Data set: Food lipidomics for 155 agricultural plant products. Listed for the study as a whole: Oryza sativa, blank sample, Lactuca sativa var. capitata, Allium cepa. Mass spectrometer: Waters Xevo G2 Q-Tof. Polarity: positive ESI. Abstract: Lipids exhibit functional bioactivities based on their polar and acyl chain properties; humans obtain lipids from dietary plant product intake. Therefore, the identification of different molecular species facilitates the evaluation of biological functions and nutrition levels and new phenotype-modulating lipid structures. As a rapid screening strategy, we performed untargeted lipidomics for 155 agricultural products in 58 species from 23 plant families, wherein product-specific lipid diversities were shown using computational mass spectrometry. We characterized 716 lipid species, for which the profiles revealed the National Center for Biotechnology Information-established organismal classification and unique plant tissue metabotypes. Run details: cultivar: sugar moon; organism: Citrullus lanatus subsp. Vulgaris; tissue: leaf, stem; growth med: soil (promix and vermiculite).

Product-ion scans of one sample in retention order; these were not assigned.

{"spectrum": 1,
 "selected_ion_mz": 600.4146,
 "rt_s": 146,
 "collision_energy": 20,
 "ions": [[107.0858, 46], [119.0845, 38], [121.1010, 90], [131.0870, 39], [133.1002, 68], [143.0859, 45], [145.1038, 64], [157.1019, 100], [159.1168, 40], [165.0880, 43], [167.1078, 79], [171.0866, 38], [171.1203, 58], [173.1327, 69], [213.1461, 32], [221.1557, 39], [237.1629, 49], [425.2905, 31]]}

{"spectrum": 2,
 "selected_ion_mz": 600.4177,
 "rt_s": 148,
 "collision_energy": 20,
 "ions": [[119.0847, 59], [121.0996, 45], [121.1055, 55], [133.1002, 43], [145.1019, 100], [155.1031, 41], [157.1025, 65], [159.1146, 64], [167.1052, 55], [171.1149, 42], [187.1525, 50], [209.1258, 53], [213.1238, 46], [221.1553, 44], [233.1443, 39], [233.1587, 43], [237.1571, 38], [255.1786, 38]]}

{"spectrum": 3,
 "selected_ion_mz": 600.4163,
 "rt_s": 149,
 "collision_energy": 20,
 "ions": [[107.0849, 49], [109.0999, 53], [121.0957, 41], [121.1035, 72], [133.1019, 58], [145.0921, 100], [157.1019, 85], [159.1170, 50], [169.1003, 47], [171.1126, 75], [175.1198, 49], [183.1157, 46], [185.1317, 50], [197.1313, 93], [209.1209, 44], [221.1501, 44], [233.1515, 45], [269.1845, 52]]}

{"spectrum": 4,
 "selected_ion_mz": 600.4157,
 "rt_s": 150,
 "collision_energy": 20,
 "ions": [[107.0850, 100], [109.1027, 52], [119.0849, 73], [121.1005, 81], [133.1011, 71], [143.0846, 39], [145.0972, 49], [145.1057, 42], [157.0998, 94], [159.1152, 64], [167.1056, 88], [171.1146, 98], [173.1340, 49], [183.1169, 45], [185.1310, 40], [195.1142, 35], [197.1345, 61], [233.1562, 62]]}

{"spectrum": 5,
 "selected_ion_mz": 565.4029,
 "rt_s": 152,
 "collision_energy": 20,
 "ions": [[119.0861, 19], [131.0833, 11], [143.0882, 11], [158.1095, 11], [181.1037, 20], [184.0740, 100], [197.1394, 18], [207.1157, 11], [209.1371, 11], [221.1528, 17], [245.1349, 28], [247.1406, 54], [251.1757, 36], [265.1954, 12], [286.1607, 11], [316.1291, 26], [547.3781, 21], [565.4003, 77]]}

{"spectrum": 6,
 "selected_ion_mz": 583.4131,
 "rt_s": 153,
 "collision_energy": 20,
 "ions": [[105.0690, 86], [118.0725, 46], [121.1025, 59], [131.0839, 51], [145.1014, 54], [147.1187, 50], [151.0766, 56], [157.1008, 88], [159.1158, 60], [165.0926, 100], [167.0991, 43], [169.0939, 83], [171.1143, 49], [173.0990, 59], [203.1413, 44], [221.1447, 98], [221.1601, 95], [565.3871, 45]]}

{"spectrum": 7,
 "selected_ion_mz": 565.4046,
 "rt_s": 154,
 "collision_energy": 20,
 "ions": [[119.0892, 17], [121.0994, 15], [133.0628, 24], [143.0869, 12], [163.1025, 19], [163.1116, 16], [181.1234, 16], [181.1369, 17], [184.0732, 35], [184.0802, 17], [185.0771, 15], [199.1513, 16], [221.1487, 38], [222.1339, 13], [245.1334, 13], [247.1043, 12], [261.1632, 13], [565.4036, 100]]}

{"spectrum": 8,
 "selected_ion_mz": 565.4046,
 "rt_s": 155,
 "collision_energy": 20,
 "ions": [[119.0864, 18], [121.0973, 10], [121.1060, 18], [133.1037, 18], [145.1010, 16], [157.1012, 20], [169.1005, 18], [171.1176, 28], [179.0869, 15], [181.1191, 69], [182.1293, 10], [184.0695, 100], [199.1566, 10], [256.1297, 10], [263.1771, 12], [281.1826, 21], [285.1575, 12], [473.3447, 12]]}

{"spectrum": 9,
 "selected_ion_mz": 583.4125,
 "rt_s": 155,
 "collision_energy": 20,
 "ions": [[105.0734, 30], [107.0833, 27], [107.0883, 51], [119.0878, 100], [133.1044, 35], [145.1045, 45], [157.0995, 60], [159.1181, 37], [168.1049, 34], [169.0985, 93], [175.1491, 32], [195.1144, 32], [197.1234, 42], [209.1307, 36], [221.1435, 45], [227.1362, 41], [275.1732, 30], [277.1856, 36]]}

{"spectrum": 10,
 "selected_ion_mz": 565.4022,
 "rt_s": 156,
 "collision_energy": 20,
 "ions": [[105.0662, 26], [121.0950, 22], [121.1057, 40], [135.0744, 32], [143.0784, 32], [163.1124, 27], [165.0907, 24], [169.1032, 28], [171.1181, 23], [179.0803, 21], [184.0735, 100], [193.1003, 87], [197.1288, 22], [198.1454, 48], [201.1325, 59], [211.1418, 38], [221.1534, 37], [565.4102, 82]]}

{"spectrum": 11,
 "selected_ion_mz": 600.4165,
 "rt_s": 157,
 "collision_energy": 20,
 "ions": [[107.0875, 45], [119.0850, 39], [121.1000, 80], [131.0842, 42], [133.1006, 87], [143.0842, 57], [145.1012, 100], [157.0906, 33], [157.1006, 94], [159.1173, 72], [167.1057, 39], [173.1382, 36], [185.1334, 41], [195.1132, 37], [197.1328, 45], [213.1197, 36], [237.1660, 39], [255.1745, 38]]}

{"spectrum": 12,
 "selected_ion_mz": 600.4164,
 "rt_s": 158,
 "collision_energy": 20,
 "ions": [[107.0882, 45], [119.0850, 89], [121.1017, 86], [131.0889, 41], [145.1002, 52], [156.0864, 35], [157.1027, 56], [169.1019, 32], [171.1169, 70], [173.1292, 62], [183.1194, 36], [185.1297, 44], [197.1295, 42], [203.1384, 41], [209.1345, 44], [211.1470, 41], [221.1486, 100], [233.1500, 48]]}

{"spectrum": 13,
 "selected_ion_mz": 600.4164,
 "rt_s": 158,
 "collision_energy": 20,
 "ions": [[119.0835, 85], [121.1008, 88], [125.0957, 54], [133.1033, 64], [137.0872, 100], [143.0831, 49], [145.1008, 85], [157.1014, 100], [160.1083, 54], [161.0975, 50], [167.0995, 49], [171.1147, 82], [175.1111, 67], [197.1343, 50], [203.1285, 82], [207.1239, 62], [221.1487, 95], [600.4177, 56]]}

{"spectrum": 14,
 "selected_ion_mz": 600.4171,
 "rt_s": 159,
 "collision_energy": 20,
 "ions": [[105.0679, 45], [107.0870, 56], [121.1040, 55], [133.1001, 34], [145.1025, 100], [157.0984, 32], [157.1058, 66], [159.1164, 72], [163.1072, 35], [171.1158, 36], [183.1182, 32], [197.1285, 34], [211.1454, 34], [221.1592, 76], [222.1532, 32], [255.1774, 43], [259.2191, 32], [313.2458, 38]]}

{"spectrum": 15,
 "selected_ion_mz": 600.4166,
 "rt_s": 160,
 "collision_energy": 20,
 "ions": [[107.0865, 47], [119.0885, 55], [121.1033, 100], [133.1010, 40], [143.0853, 49], [145.1008, 71], [146.1100, 48], [157.1024, 55], [159.1155, 44], [167.1035, 62], [173.1293, 55], [183.1209, 41], [197.1334, 43], [221.1527, 92], [229.1486, 43], [237.1679, 46], [252.1586, 36], [299.1752, 75]]}

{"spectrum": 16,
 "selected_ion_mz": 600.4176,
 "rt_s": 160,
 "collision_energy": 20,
 "ions": [[117.0044, 68], [119.0853, 41], [121.1018, 82], [125.0984, 28], [133.1021, 43], [145.1019, 86], [157.1020, 100], [159.1159, 35], [161.0988, 24], [165.0915, 26], [171.1225, 24], [173.1379, 24], [197.1329, 28], [203.1417, 47], [209.1360, 70], [221.1544, 89], [233.1480, 34], [233.1799, 31]]}

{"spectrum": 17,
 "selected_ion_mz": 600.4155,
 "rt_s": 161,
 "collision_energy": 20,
 "ions": [[107.0865, 41], [119.0872, 41], [121.1007, 55], [133.0993, 74], [143.0840, 49], [145.1003, 86], [157.1044, 53], [159.1162, 48], [165.0911, 63], [171.1131, 52], [171.1206, 46], [185.1321, 51], [187.1498, 36], [209.1236, 35], [221.1341, 40], [221.1529, 100], [223.1548, 39], [225.1661, 37]]}

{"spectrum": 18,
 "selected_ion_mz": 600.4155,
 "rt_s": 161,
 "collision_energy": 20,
 "ions": [[105.0711, 17], [107.0864, 31], [119.0858, 37], [121.1012, 29], [123.0811, 16], [133.1022, 35], [145.0936, 24], [145.1019, 26], [147.1165, 20], [157.1002, 32], [159.1195, 31], [165.0906, 20], [171.1182, 28], [175.1116, 16], [183.1142, 19], [197.1332, 29], [203.1443, 21], [221.1533, 100]]}

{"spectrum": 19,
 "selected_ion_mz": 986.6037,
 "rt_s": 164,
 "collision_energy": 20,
 "ions": [[121.1001, 14], [177.1287, 12], [229.1546, 13], [239.1611, 17], [241.1979, 28], [275.1873, 20], [286.1357, 16], [293.2138, 21], [333.2318, 21], [335.2607, 98], [336.2752, 13], [349.2341, 16], [400.0070, 18], [529.3809, 36], [530.3979, 25], [593.4568, 24], [611.4594, 100], [612.4838, 15]]}

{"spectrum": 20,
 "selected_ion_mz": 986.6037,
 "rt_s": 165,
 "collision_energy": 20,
 "ions": [[195.1140, 31], [219.1806, 13], [259.2059, 23], [269.1719, 22], [325.1778, 15], [333.2290, 13], [335.2611, 100], [349.2230, 14], [349.2449, 21], [351.1428, 17], [529.3842, 62], [530.3744, 20], [530.4141, 16], [531.3736, 18], [593.4623, 21], [611.4649, 80], [612.4485, 17], [649.1395, 15]]}

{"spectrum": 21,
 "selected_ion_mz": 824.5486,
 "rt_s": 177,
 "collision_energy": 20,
 "ions": [[109.1000, 13], [121.1058, 13], [133.1029, 21], [135.1204, 20], [147.1204, 18], [184.0722, 29], [259.2113, 12], [261.2281, 13], [275.2019, 13], [333.2448, 22], [335.2604, 100], [336.2614, 20], [529.3704, 25], [529.3966, 27], [611.4640, 37], [611.4879, 21], [612.4631, 24], [613.4798, 15]]}

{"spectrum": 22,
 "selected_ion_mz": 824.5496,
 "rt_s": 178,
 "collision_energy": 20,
 "ions": [[119.0847, 12], [133.1001, 15], [135.1170, 14], [145.1017, 16], [149.1363, 17], [159.1178, 17], [161.1314, 12], [173.1295, 13], [184.0751, 27], [259.2010, 32], [275.2034, 16], [333.2428, 22], [335.2573, 100], [349.2362, 13], [529.3895, 50], [530.3853, 14], [611.4634, 58], [612.4805, 28]]}

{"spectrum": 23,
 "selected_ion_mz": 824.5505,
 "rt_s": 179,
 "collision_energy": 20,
 "ions": [[133.1015, 21], [135.1203, 21], [147.1136, 23], [159.1157, 14], [184.0713, 32], [259.2072, 30], [260.2137, 15], [261.2247, 15], [262.2214, 12], [269.1743, 17], [333.2335, 16], [333.2480, 17], [335.2575, 100], [529.3895, 64], [530.3904, 15], [610.4625, 16], [611.4620, 63], [612.4683, 20]]}

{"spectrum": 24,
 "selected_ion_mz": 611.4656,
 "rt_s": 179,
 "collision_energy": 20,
 "ions": [[107.0855, 11], [119.0855, 16], [133.0960, 16], [133.1059, 12], [135.1228, 14], [155.0892, 16], [171.1124, 17], [187.1482, 12], [253.1779, 11], [259.2007, 12], [259.2129, 13], [333.2409, 14], [335.2417, 14], [335.2620, 13], [359.2517, 18], [519.4308, 14], [593.4463, 11], [611.4747, 100]]}

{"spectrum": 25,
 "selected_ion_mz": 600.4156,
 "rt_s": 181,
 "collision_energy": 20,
 "ions": [[105.0670, 32], [107.0896, 33], [119.0855, 67], [123.0809, 73], [145.1027, 95], [159.1161, 87], [165.0946, 51], [169.0981, 91], [171.1181, 100], [181.1038, 34], [185.1302, 36], [195.1281, 39], [197.1297, 59], [211.1408, 43], [221.1458, 67], [221.1555, 96], [222.1434, 37], [229.1546, 37]]}

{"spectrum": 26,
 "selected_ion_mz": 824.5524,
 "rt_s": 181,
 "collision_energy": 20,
 "ions": [[133.1023, 10], [147.1227, 9], [184.0735, 100], [257.1952, 10], [259.1926, 32], [269.1672, 14], [269.1818, 9], [333.2474, 10], [335.2575, 64], [529.3859, 22], [530.3820, 22], [530.4133, 10], [537.1158, 11], [611.4636, 33], [611.4948, 11], [612.4824, 13], [646.4467, 32], [824.5592, 14]]}

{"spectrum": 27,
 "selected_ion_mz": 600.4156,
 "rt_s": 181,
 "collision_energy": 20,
 "ions": [[107.0844, 75], [119.0846, 78], [121.1020, 54], [123.1149, 49], [145.1030, 59], [147.1167, 40], [157.1014, 60], [158.1091, 40], [159.1148, 62], [165.0925, 49], [169.1032, 42], [171.1111, 47], [195.1119, 41], [197.1177, 47], [211.1467, 41], [221.1480, 100], [223.1477, 41], [251.1757, 42]]}

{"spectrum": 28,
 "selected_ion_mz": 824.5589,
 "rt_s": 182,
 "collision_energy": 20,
 "ions": [[109.1048, 4], [110.1023, 5], [121.0999, 4], [145.0979, 4], [170.1009, 10], [172.0781, 8], [173.1310, 9], [184.0732, 100], [185.0733, 10], [335.2521, 17], [336.2581, 6], [349.2409, 6], [364.2677, 6], [529.3473, 7], [609.4450, 10], [611.4701, 6], [612.4614, 15]]}

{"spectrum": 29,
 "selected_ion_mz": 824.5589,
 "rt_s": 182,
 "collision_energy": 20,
 "ions": [[121.1021, 5], [159.1162, 7], [161.1435, 6], [184.0209, 5], [184.0734, 100], [185.0833, 6], [259.2060, 5], [333.2267, 7], [334.2370, 7], [335.2498, 5], [529.3630, 14], [529.3956, 6], [530.3973, 4], [611.4550, 9], [612.4759, 5], [700.4168, 5], [806.4985, 6], [824.5666, 13]]}

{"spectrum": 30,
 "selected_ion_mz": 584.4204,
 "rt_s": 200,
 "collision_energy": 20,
 "ions": [[105.0712, 87], [119.0850, 100], [121.1030, 50], [131.0809, 44], [133.1010, 45], [144.0951, 39], [145.1038, 98], [147.1180, 72], [157.1011, 94], [165.0860, 77], [171.1187, 94], [183.1184, 55], [186.1404, 40], [187.1412, 56], [199.1444, 46], [211.1468, 57], [221.1499, 65], [584.4206, 69]]}

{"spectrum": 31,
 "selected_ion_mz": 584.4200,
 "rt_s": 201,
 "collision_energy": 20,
 "ions": [[105.0685, 25], [107.0886, 24], [119.0863, 49], [121.1032, 38], [123.0751, 23], [131.0856, 26], [133.0981, 100], [144.0930, 30], [145.1025, 66], [147.1174, 45], [155.1060, 23], [157.1028, 48], [159.1209, 19], [171.1184, 32], [199.1496, 21], [221.1354, 46], [223.1295, 20], [224.1521, 25]]}

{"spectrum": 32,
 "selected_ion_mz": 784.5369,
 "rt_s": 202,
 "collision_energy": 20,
 "ions": [[133.0925, 5], [175.1429, 7], [175.1514, 6], [184.0724, 8], [185.1369, 16], [313.2715, 7], [331.2644, 13], [374.3090, 7], [387.2724, 20], [387.2896, 56], [388.2903, 20], [595.4753, 40], [596.4661, 28], [643.5314, 100], [644.5342, 60], [645.5347, 9], [742.5161, 10], [769.3942, 6]]}

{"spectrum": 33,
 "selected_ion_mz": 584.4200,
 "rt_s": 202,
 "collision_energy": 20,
 "ions": [[107.0860, 45], [119.0838, 34], [119.0893, 33], [121.1015, 100], [131.0857, 34], [133.1023, 49], [135.1222, 24], [145.0997, 100], [147.1169, 27], [156.0906, 23], [157.1011, 60], [159.1168, 30], [171.1174, 29], [185.1302, 31], [197.1276, 27], [198.1211, 27], [221.1492, 35], [262.1723, 30]]}

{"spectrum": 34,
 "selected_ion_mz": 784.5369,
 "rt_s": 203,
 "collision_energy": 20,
 "ions": [[175.1500, 11], [213.1575, 5], [289.2153, 7], [303.2519, 7], [331.2472, 8], [331.2646, 15], [333.2792, 9], [369.2699, 14], [387.2902, 63], [388.2951, 20], [576.4565, 5], [595.4706, 15], [596.4748, 6], [643.5281, 100], [644.5175, 48], [644.5601, 9], [645.5529, 8], [784.5436, 17]]}

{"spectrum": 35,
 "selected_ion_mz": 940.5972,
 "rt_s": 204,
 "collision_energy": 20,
 "ions": [[133.1033, 16], [163.0623, 15], [321.2422, 87], [322.2411, 14], [323.2554, 23], [335.2469, 37], [335.2637, 64], [335.2829, 13], [336.2676, 32], [556.1959, 19], [581.4562, 40], [582.4634, 19], [599.4477, 63], [599.4678, 100], [600.4668, 72], [601.4841, 15], [629.2089, 20], [630.2393, 13]]}

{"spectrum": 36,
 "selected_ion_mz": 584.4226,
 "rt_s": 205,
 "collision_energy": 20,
 "ions": [[105.0713, 46], [107.0880, 48], [119.0879, 100], [121.1005, 78], [133.0983, 56], [135.1193, 24], [143.0716, 34], [145.0978, 25], [145.1066, 45], [147.1186, 45], [159.1140, 63], [171.1183, 23], [173.1369, 44], [183.1103, 25], [211.1538, 26], [221.1490, 26], [259.1984, 26], [311.1702, 40]]}

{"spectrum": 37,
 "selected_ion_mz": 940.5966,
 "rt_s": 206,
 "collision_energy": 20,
 "ions": [[110.1084, 14], [121.1055, 16], [163.0619, 18], [245.1891, 17], [321.2296, 56], [321.2473, 27], [335.2584, 61], [581.4360, 30], [581.4727, 21], [599.4301, 15], [599.4741, 77], [600.4470, 100], [600.4717, 33], [601.4883, 21], [629.2292, 20], [630.2117, 26], [630.2422, 18], [631.2149, 21]]}

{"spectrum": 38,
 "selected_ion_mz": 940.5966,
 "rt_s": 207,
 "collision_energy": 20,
 "ions": [[133.1023, 27], [321.2218, 31], [333.2441, 29], [335.2641, 43], [512.1584, 22], [556.1912, 63], [557.1971, 50], [581.4501, 24], [582.4728, 25], [584.3900, 22], [596.2140, 35], [600.4506, 30], [601.4634, 51], [629.2141, 100], [630.2400, 81], [663.2411, 30], [908.5324, 54], [940.6085, 32]]}

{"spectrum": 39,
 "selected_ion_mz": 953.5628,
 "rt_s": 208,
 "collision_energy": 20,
 "ions": [[556.1967, 37], [557.1987, 25], [558.1932, 11], [629.2219, 100], [630.2289, 59], [631.2233, 14], [631.2555, 6], [675.2269, 4], [675.2659, 5], [953.5618, 40]]}

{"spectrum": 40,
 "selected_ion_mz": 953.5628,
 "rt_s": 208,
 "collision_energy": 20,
 "ions": [[556.1966, 35], [557.1924, 14], [557.2193, 5], [558.2026, 6], [569.2103, 5], [629.2214, 100], [630.2258, 46], [631.2095, 14], [631.2387, 16], [675.2539, 5], [953.5681, 45]]}

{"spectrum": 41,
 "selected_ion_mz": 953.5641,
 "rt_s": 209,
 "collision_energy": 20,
 "ions": [[335.2619, 7], [556.1951, 55], [557.1759, 8], [557.2037, 14], [558.2008, 8], [569.2057, 5], [629.2249, 100], [630.2275, 56], [631.1934, 5], [631.2329, 21], [675.2514, 5], [953.5710, 33]]}

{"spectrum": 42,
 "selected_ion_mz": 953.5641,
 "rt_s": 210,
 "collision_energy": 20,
 "ions": [[135.1183, 5], [163.0615, 7], [243.2132, 5], [259.2094, 6], [261.2222, 16], [333.2425, 9], [335.2570, 100], [336.2592, 17], [337.2759, 16], [556.1879, 14], [595.4586, 12], [595.4798, 13], [613.4832, 81], [614.4866, 31], [629.2242, 26], [630.2125, 6], [630.2324, 10], [953.5660, 9]]}

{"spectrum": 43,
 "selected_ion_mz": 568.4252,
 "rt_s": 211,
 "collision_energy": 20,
 "ions": [[119.0887, 100], [121.0990, 37], [131.0842, 52], [133.1007, 52], [143.0838, 39], [145.0938, 53], [145.1020, 90], [157.0987, 70], [159.1172, 90], [171.1226, 60], [173.1230, 59], [173.1372, 51], [183.1130, 57], [185.1336, 60], [197.1355, 100], [338.2563, 49], [339.2486, 44], [431.2998, 41]]}

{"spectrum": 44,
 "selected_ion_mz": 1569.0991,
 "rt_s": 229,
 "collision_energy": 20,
 "ions": [[261.2207, 5], [333.2419, 9], [335.2565, 45], [336.2620, 11], [337.2721, 11], [595.4735, 18], [596.4740, 11], [613.4800, 100], [614.4839, 61], [615.4896, 14], [792.5593, 71], [793.5631, 53], [794.5659, 15]]}

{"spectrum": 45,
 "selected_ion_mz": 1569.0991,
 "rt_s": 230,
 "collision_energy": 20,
 "ions": [[261.2181, 6], [333.2423, 7], [335.2556, 40], [336.2594, 12], [337.2707, 10], [595.4689, 14], [596.4759, 10], [613.4814, 100], [614.4836, 57], [615.4869, 13], [792.5591, 68], [793.5651, 50], [794.5648, 15]]}

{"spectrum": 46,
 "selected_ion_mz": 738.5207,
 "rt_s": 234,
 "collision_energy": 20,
 "ions": [[549.4869, 100], [550.4901, 42], [551.4933, 9], [597.4877, 13], [598.4884, 7]]}

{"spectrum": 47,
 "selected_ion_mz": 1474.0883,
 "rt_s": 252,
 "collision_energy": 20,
 "ions": [[184.0742, 15], [758.5671, 100], [759.5748, 39], [760.5772, 6], [1474.0865, 13]]}

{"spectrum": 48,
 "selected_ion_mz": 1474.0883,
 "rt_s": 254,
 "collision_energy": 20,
 "ions": [[184.0732, 12], [758.5645, 100], [759.5670, 42], [760.5719, 5], [1474.0776, 20]]}

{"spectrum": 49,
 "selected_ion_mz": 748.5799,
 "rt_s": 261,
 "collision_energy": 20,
 "ions": [[262.2571, 5], [280.2599, 9], [298.2794, 6], [579.5321, 35], [618.5829, 5], [636.5895, 100], [637.5909, 39], [638.5983, 5]]}

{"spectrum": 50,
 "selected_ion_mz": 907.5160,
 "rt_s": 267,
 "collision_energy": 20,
 "ions": [[541.2077, 11], [542.2105, 5], [569.2007, 100], [570.2032, 50], [571.2023, 22], [597.1948, 33], [598.1968, 18], [599.1960, 7], [601.2266, 6], [628.2159, 17], [629.2204, 81], [630.2215, 40], [631.2220, 19], [907.5190, 30]]}

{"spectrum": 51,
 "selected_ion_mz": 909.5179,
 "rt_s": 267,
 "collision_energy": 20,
 "ions": [[541.2094, 10], [542.2113, 10], [569.2021, 90], [570.2051, 100], [571.2021, 57], [572.2068, 16], [597.1964, 25], [598.1987, 33], [599.1966, 18], [600.2111, 5], [602.2305, 6], [628.2202, 14], [629.2241, 70], [630.2247, 81], [631.2242, 44], [632.2247, 12], [907.5197, 19], [909.5231, 34]]}

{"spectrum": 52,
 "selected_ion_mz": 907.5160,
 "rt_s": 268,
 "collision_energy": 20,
 "ions": [[541.2079, 10], [542.2124, 5], [569.2015, 100], [570.2050, 50], [571.2026, 23], [597.1956, 31], [598.1970, 18], [599.2011, 7], [601.2250, 5], [628.2139, 18], [629.2218, 77], [630.2236, 43], [631.2231, 18], [907.5186, 28]]}

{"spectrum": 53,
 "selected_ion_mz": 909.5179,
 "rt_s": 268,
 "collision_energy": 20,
 "ions": [[541.2084, 10], [542.2104, 8], [569.2016, 93], [570.2039, 100], [571.2023, 55], [572.2040, 15], [597.1966, 29], [598.1990, 33], [599.1962, 17], [600.2014, 7], [602.2314, 5], [628.2126, 13], [629.2211, 70], [630.2245, 79], [631.2217, 44], [632.2238, 13], [907.5174, 12], [909.5214, 23]]}

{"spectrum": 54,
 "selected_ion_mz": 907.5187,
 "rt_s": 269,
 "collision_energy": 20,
 "ions": [[541.2038, 10], [542.2108, 4], [569.2003, 100], [570.2039, 50], [571.2034, 22], [597.1963, 33], [598.1984, 17], [599.1913, 5], [601.2266, 6], [628.2146, 19], [629.2222, 80], [630.2234, 42], [631.2216, 20], [907.5184, 29]]}

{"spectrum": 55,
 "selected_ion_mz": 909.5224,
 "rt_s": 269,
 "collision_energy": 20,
 "ions": [[541.2042, 10], [542.2064, 9], [569.2005, 100], [570.2034, 97], [571.2023, 56], [572.2062, 18], [597.1949, 28], [598.1974, 34], [599.1980, 18], [600.2014, 6], [601.2256, 7], [628.2136, 17], [629.2207, 71], [630.2225, 82], [631.2229, 46], [632.2256, 14], [907.5170, 13], [909.5225, 23]]}

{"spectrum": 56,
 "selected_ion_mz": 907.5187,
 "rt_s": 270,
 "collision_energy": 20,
 "ions": [[541.2051, 10], [542.2117, 4], [569.2010, 100], [570.2040, 52], [571.2022, 23], [597.1957, 32], [598.1980, 18], [599.1984, 8], [601.2278, 6], [628.2149, 20], [629.2204, 81], [630.2229, 45], [631.2220, 18], [907.5163, 29]]}

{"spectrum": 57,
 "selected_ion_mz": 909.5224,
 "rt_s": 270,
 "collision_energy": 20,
 "ions": [[541.2023, 10], [542.2109, 10], [569.2004, 90], [570.2031, 100], [571.2014, 54], [572.2046, 19], [597.1939, 32], [598.1977, 34], [599.1966, 17], [600.1992, 6], [601.2291, 6], [628.2168, 15], [629.2208, 77], [630.2221, 85], [631.2217, 48], [632.2237, 13], [907.5161, 13], [909.5187, 27]]}

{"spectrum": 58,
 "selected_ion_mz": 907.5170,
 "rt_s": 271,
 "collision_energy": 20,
 "ions": [[541.2062, 9], [542.2106, 4], [569.2010, 100], [570.2031, 52], [571.2023, 24], [597.1968, 35], [598.1984, 17], [599.1970, 8], [601.2285, 6], [628.2136, 22], [629.2210, 81], [630.2219, 44], [631.2219, 20], [907.5175, 31]]}

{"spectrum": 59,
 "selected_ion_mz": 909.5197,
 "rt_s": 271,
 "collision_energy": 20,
 "ions": [[541.2092, 10], [542.2079, 10], [543.2062, 5], [569.2011, 95], [570.2045, 100], [571.2030, 50], [572.2036, 18], [597.1951, 30], [598.1994, 34], [599.1934, 19], [600.2010, 7], [628.2152, 14], [629.2200, 73], [630.2229, 85], [631.2223, 44], [632.2245, 14], [907.5167, 12], [909.5209, 23]]}

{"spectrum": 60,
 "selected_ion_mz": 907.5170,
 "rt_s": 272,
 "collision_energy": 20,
 "ions": [[541.2075, 11], [542.2079, 5], [569.2003, 100], [570.2032, 50], [571.2034, 23], [597.1969, 32], [598.1964, 17], [599.1985, 8], [601.2297, 6], [628.2136, 20], [629.2208, 78], [630.2218, 44], [631.2214, 20], [907.5179, 28]]}

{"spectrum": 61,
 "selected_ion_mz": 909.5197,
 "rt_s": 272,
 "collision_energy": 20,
 "ions": [[541.2070, 9], [542.2074, 11], [569.2003, 92], [570.2027, 100], [571.2026, 61], [572.2033, 15], [597.1958, 29], [598.1956, 33], [599.1946, 20], [601.2214, 7], [602.2302, 7], [628.2153, 14], [629.2196, 79], [630.2231, 89], [631.2222, 49], [632.2257, 12], [907.5201, 13], [909.5215, 32]]}

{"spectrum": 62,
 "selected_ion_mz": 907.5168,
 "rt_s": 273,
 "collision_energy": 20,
 "ions": [[541.2076, 10], [542.2066, 5], [569.2003, 100], [570.2025, 51], [571.2028, 20], [597.1953, 31], [598.1997, 17], [599.1971, 8], [601.2190, 4], [628.2104, 22], [629.2220, 85], [630.2228, 49], [631.2246, 18], [907.5180, 27]]}

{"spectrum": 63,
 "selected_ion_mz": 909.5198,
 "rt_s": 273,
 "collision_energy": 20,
 "ions": [[541.2075, 13], [542.2101, 10], [543.2021, 5], [569.2006, 92], [570.2028, 100], [571.2037, 54], [572.2028, 13], [597.1992, 32], [598.1988, 30], [599.1980, 17], [601.2133, 4], [628.2153, 14], [629.2211, 69], [630.2217, 87], [631.2244, 48], [632.2272, 13], [907.5238, 12], [909.5187, 28]]}

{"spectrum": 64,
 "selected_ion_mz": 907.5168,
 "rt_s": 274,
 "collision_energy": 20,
 "ions": [[541.2111, 10], [569.2018, 100], [570.2051, 49], [571.2003, 23], [597.1947, 30], [598.1877, 11], [598.2127, 10], [599.1928, 6], [601.2246, 5], [628.2177, 24], [629.2234, 91], [630.2230, 53], [631.2228, 15], [907.5155, 31]]}

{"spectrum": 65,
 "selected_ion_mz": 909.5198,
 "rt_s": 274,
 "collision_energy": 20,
 "ions": [[541.2037, 9], [542.2109, 11], [569.2007, 95], [570.2047, 100], [571.2045, 50], [572.2006, 15], [597.1926, 20], [598.1967, 26], [599.1962, 16], [601.2292, 8], [629.2234, 67], [630.2204, 88], [631.2173, 34], [631.2387, 18], [632.2158, 9], [632.2374, 10], [907.5146, 11], [909.5161, 21]]}

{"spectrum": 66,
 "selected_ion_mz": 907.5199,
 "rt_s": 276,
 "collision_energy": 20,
 "ions": [[542.2017, 6], [569.1909, 54], [569.2151, 48], [570.1961, 14], [570.2189, 16], [571.1872, 7], [571.2151, 11], [597.1970, 28], [598.1947, 13], [601.2221, 6], [628.2084, 20], [628.2392, 7], [629.2247, 100], [630.2043, 20], [630.2355, 24], [631.1934, 8], [631.2303, 18], [907.5164, 32]]}

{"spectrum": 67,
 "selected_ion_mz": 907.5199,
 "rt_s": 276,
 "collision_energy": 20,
 "ions": [[419.7394, 23], [514.1927, 7], [541.2142, 13], [542.2135, 8], [569.2032, 100], [570.2004, 39], [570.9359, 10], [571.1950, 34], [597.1682, 11], [597.1973, 13], [598.1976, 15], [600.2021, 9], [628.2180, 22], [629.2045, 32], [629.2267, 76], [630.2273, 32], [631.2000, 6], [907.5258, 42]]}

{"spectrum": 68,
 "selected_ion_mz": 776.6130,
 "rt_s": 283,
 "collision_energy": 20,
 "ions": [[184.0745, 7], [262.2534, 6], [280.2634, 6], [298.2743, 12], [646.6110, 8], [647.6147, 5], [664.6222, 100], [665.6262, 49], [666.6354, 9]]}

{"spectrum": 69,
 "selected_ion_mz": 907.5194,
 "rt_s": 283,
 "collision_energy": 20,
 "ions": [[541.2133, 18], [542.2101, 7], [569.2011, 77], [570.2075, 47], [571.1921, 21], [571.2168, 7], [600.2086, 7], [601.2311, 11], [602.2166, 7], [628.2115, 49], [629.2210, 100], [630.2228, 52], [631.2117, 20], [631.2436, 10], [819.4993, 4], [879.5245, 7], [907.5173, 16]]}

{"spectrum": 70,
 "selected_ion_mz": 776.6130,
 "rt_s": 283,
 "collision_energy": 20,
 "ions": [[184.0742, 5], [262.2541, 5], [280.2636, 8], [298.2744, 8], [646.6046, 4], [664.6217, 100], [665.6234, 48], [666.6259, 12]]}

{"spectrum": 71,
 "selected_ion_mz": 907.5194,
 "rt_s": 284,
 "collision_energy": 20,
 "ions": [[541.2092, 16], [542.2111, 8], [569.2028, 75], [570.2059, 32], [571.2013, 18], [600.2173, 5], [601.2326, 11], [628.2177, 34], [629.2228, 100], [630.2205, 52], [631.2195, 21], [819.5048, 5], [879.5142, 6], [880.5344, 8], [907.5170, 17]]}

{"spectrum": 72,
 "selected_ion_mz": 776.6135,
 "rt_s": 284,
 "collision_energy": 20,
 "ions": [[262.2525, 6], [280.2622, 8], [298.2722, 9], [646.6111, 6], [664.6204, 100], [665.6250, 48], [666.6290, 12]]}

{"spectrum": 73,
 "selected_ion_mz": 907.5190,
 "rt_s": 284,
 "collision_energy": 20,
 "ions": [[541.1848, 6], [541.2109, 12], [569.2010, 76], [570.2050, 37], [571.2036, 17], [600.2226, 7], [601.2230, 11], [602.2254, 7], [628.2137, 47], [629.2215, 100], [630.2244, 52], [631.2142, 14], [631.2441, 11], [819.4951, 5], [879.5243, 6], [880.5245, 6], [907.5127, 15]]}

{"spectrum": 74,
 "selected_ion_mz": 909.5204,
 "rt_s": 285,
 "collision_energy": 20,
 "ions": [[541.2045, 19], [542.2013, 9], [543.2059, 9], [569.2032, 61], [569.2258, 18], [570.2064, 71], [571.2041, 39], [572.2064, 10], [601.2213, 11], [602.2319, 14], [628.1982, 26], [628.2321, 14], [629.2195, 100], [630.2248, 98], [631.2214, 58], [632.2217, 13], [820.5034, 7], [880.5274, 8]]}
